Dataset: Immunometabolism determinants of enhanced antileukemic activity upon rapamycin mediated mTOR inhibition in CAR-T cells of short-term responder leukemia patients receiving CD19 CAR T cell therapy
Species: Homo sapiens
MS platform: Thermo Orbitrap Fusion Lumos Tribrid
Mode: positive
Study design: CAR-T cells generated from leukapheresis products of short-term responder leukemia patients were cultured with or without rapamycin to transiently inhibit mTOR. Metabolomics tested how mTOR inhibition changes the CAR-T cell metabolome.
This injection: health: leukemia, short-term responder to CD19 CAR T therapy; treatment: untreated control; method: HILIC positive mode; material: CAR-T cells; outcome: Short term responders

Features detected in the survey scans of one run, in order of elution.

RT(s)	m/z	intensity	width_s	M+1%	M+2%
452	124.0869	8.9e5	7	-	-
452	158.0125	3.8e5	74	-	-
452	760.5705	1.3e5	12	-	-
453	214.0598	2.4e5	34	-	-
453	237.0475	1.7e5	34	-	-
453	457.3044	1.4e5	42	-	-
454	81.0447	8.0e5	5	5	-
454	173.0332	4.8e5	33	-	-
454	158.0021	1.4e5	30	-	-
454	156.0066	3.6e5	30	-	-
454	200.0231	3.2e5	80	-	-
454	291.1077	2.6e5	33	-	-
454	182.0317	1.6e5	71	-	-
455	759.5641	3.8e5	13	-	-
458	124.0869	7.1e5	6	-	-
458	524.3710	4.0e5	48	-	-
458	627.5345	1.6e5	32	46	-
460	742.5377	1.7e5	19	52	-
461	175.0286	2.0e5	33	-	-
461	348.1700	1.4e5	8	-	-
461	290.1172	3.3e5	13	18	-
462	86.0964	1.2e6	3	-	-
462	241.2038	5.9e5	21	40	-
462	157.1699	2.8e5	75	-	-
463	481.3999	2.8e5	23	-	-
463	487.0143	1.4e5	52	-	-
464	86.0964	1.3e6	4	-	-
465	139.9879	4.8e5	23	-	-
466	428.3734	1.4e5	5	-	-
466	162.0087	1.2e6	73	-	-
466	164.0069	5.6e5	69	-	-
466	119.1259	5.3e5	5	-	-
467	277.1911	3.9e5	46	22	-
468	426.3582	2.3e5	6	25	-
468	123.0804	1.7e5	5	-	-
469	81.0447	7.9e5	12	-	-
469	92.0369	3.3e5	6	-	-
469	86.0964	1.2e6	8	-	-
469	119.1259	5.1e5	3	-	-
469	100.1121	3.2e5	64	-	-
470	95.0603	3.8e5	5	-	-
470	115.1230	2.3e5	37	-	-
471	94.1356	3.3e5	7	-	-
471	101.0709	1.7e5	59	-	-
472	473.2646	2.0e5	90	-	-
473	81.0447	7.7e5	5	-	-
473	400.3422	5.6e5	5	33	-
473	262.1061	1.5e5	19	-	-
474	119.1259	4.6e5	6	-	-
475	103.1310	3.1e5	34	-	-
475	101.1073	2.9e5	40	-	-
475	123.0803	1.5e5	5	-	-
476	86.0964	1.1e6	4	-	-
476	122.0964	3.9e5	26	-	-
476	120.0807	3.4e5	15	-	-
477	530.2877	2.2e5	5	-	-
477	120.9818	1.4e5	47	-	-
477	841.7141	2.1e5	5	51	23
478	811.6680	1.2e6	5	55	-
478	871.7367	3.7e5	3	55	-
478	496.3398	3.6e5	35	-	-
478	146.1652	2.8e5	47	-	-
478	426.3195	2.6e5	4	48	-
478	90.4091	2.5e5	3	-	-
478	835.6657	1.7e5	7	67	-
478	827.6993	1.6e5	6	58	-
479	799.6681	5.9e5	4	56	-
479	801.6821	2.9e5	5	61	-
479	809.6521	1.4e5	6	62	-
479	785.6527	8.8e5	4	57	-
479	95.0603	3.6e5	8	-	-
480	862.6242	2.1e5	4	60	-
480	198.1601	1.7e5	10	-	-
480	94.1356	6.1e5	7	8	-
480	139.1230	3.8e5	38	-	-
480	92.0369	3.4e5	18	-	-
480	678.5623	1.5e5	3	-	-
481	86.0964	1.1e6	4	-	-
481	759.6366	6.1e5	4	50	-
481	464.3500	2.4e5	3	-	-
481	757.6211	2.0e5	4	41	-
481	504.0409	1.7e5	56	-	-
481	520.5089	1.5e5	5	55	-
482	729.5901	5.6e5	4	43	-
483	717.5902	1.3e6	4	48	10
483	81.0447	9.0e5	9	-	-
483	119.1259	5.1e5	8	-	-
483	301.0086	3.3e5	42	-	-
483	372.3107	3.1e5	7	-	-
483	371.3267	1.7e5	5	-	-
483	421.2546	1.4e5	19	-	-
483	94.1356	8.5e5	8	-	-
483	78.2862	8.0e5	4	-	-
483	98.9841	5.4e5	4	-	-
483	78.2877	3.7e5	4	-	-
483	707.5865	2.2e5	2	-	-
483	175.8928	1.4e5	4	-	-
483	723.5462	1.4e5	4	-	-
484	78.1762	9.1e5	4	-	-
484	725.5563	6.7e5	5	51	-
